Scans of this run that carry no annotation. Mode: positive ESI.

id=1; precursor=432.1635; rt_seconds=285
#ProductMz	rel_int [%]
432.169	100
430.311	11
430.208	11
415.178	9
414.161	19
413.192	10
383.157	9
324.127	11
303.109	10
302.107	64
300.163	10
296.100	8
285.083	10
273.089	8
263.148	9
251.081	9
130.067	15
123.078	61
113.070	8
110.075	20
109.073	9
108.051	27

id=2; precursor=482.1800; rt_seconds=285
#ProductMz	rel_int [%]
480.219	82
472.126	37
462.179	47
440.110	36
439.152	76
438.154	93
420.163	57
413.139	100
412.158	74
410.148	66
396.129	64
359.227	45
354.231	40
323.079	37
314.103	39
310.122	42
300.075	43
277.112	61
169.093	47
130.062	40
98.062	43
95.061	39

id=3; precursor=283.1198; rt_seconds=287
#ProductMz	rel_int [%]
283.119	100
281.145	25
266.098	9
265.089	8
255.119	19
159.065	12
158.062	13
147.080	7
143.075	9
131.070	9
130.065	76
129.057	11
123.084	12
122.067	7
118.063	14
115.050	7
112.024	7
110.072	14
108.046	11
105.061	7
103.051	18
102.125	8

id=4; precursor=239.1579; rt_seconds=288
#ProductMz	rel_int [%]
213.048	22
193.140	16
152.088	18
139.033	17
136.064	19
133.080	21
129.053	35
126.053	16
122.067	32
120.025	18
118.036	21
117.059	31
116.040	14
112.080	19
111.044	100
109.061	29
105.065	81
104.051	18
103.042	17
101.057	31
98.001	22
94.057	37

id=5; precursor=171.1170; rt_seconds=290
#ProductMz	rel_int [%]
146.021	24
139.032	31
128.048	19
126.102	18
123.955	14
113.040	46
112.039	23
107.046	51
101.035	31
100.072	46
99.872	9
98.095	100
70.929	16

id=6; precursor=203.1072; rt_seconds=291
#ProductMz	rel_int [%]
160.085	8
154.104	5
141.099	4
133.068	5
131.052	6
130.068	14
124.080	13
123.076	100
121.063	37
120.067	10
116.010	5
115.049	10
111.073	5
110.077	8
109.078	17
108.058	7
107.050	14
106.069	4
103.052	14
101.060	21
97.028	4
96.060	7

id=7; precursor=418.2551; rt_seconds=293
#ProductMz	rel_int [%]
416.225	11
400.140	5
387.226	20
386.229	100
384.210	5
365.321	5
356.172	6
292.095	7
288.094	9
277.115	14
264.102	5
259.105	6
143.077	4
136.057	5
130.074	6
126.084	6
124.074	14
112.079	5
110.070	5
101.055	5
98.090	7
96.077	6

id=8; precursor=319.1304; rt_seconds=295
#ProductMz	rel_int [%]
319.134	100
317.130	44
303.137	8
302.149	13
301.120	33
300.104	9
299.093	23
287.111	5
284.107	9
283.115	6
273.118	8
259.120	8
258.169	6
159.088	6
130.061	14
126.038	6
124.072	8
123.082	17
115.055	5
108.043	6
103.045	5
102.063	6

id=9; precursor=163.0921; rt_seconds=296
#ProductMz	rel_int [%]
146.021	7
134.063	24
122.056	24
120.059	47
119.051	47
118.064	54
108.082	17
106.063	18
105.066	100
104.052	21
102.058	23
93.041	23
92.058	30
91.048	24

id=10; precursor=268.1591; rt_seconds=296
#ProductMz	rel_int [%]
266.124	37
253.123	41
252.165	29
251.174	42
182.078	25
163.124	24
158.062	27
154.059	29
136.063	72
133.050	24
130.055	78
126.048	42
125.070	100
123.069	26
121.082	60
119.060	53
118.065	23
115.053	57
113.018	31
109.048	24
96.078	33
95.049	25

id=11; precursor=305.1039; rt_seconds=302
#ProductMz	rel_int [%]
303.161	47
289.183	30
288.143	20
287.119	21
286.146	29
278.113	36
277.103	100
275.176	19
271.092	15
267.070	15
260.081	26
259.121	15
159.055	17
138.076	16
130.064	33
123.076	25
119.090	19
116.045	16
110.057	25
109.085	15
108.059	20
106.047	24

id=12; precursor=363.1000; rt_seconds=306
#ProductMz	rel_int [%]
361.155	42
347.163	8
345.124	11
344.165	10
343.147	9
331.120	12
328.220	7
325.171	11
307.166	18
301.113	15
300.101	9
299.109	100
288.127	8
281.095	7
276.096	8
260.134	7
110.069	8
108.072	7
107.054	15
105.066	9
96.047	8
91.050	8

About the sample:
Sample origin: Bacteria (unidentified marine isolate)
Instrument: micrOTOF-Q II
Medium: A1 liquid medium
Insecticidal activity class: C
Extract: ethyl acetate
Method: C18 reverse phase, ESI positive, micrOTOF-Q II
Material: bacterial culture extract
Data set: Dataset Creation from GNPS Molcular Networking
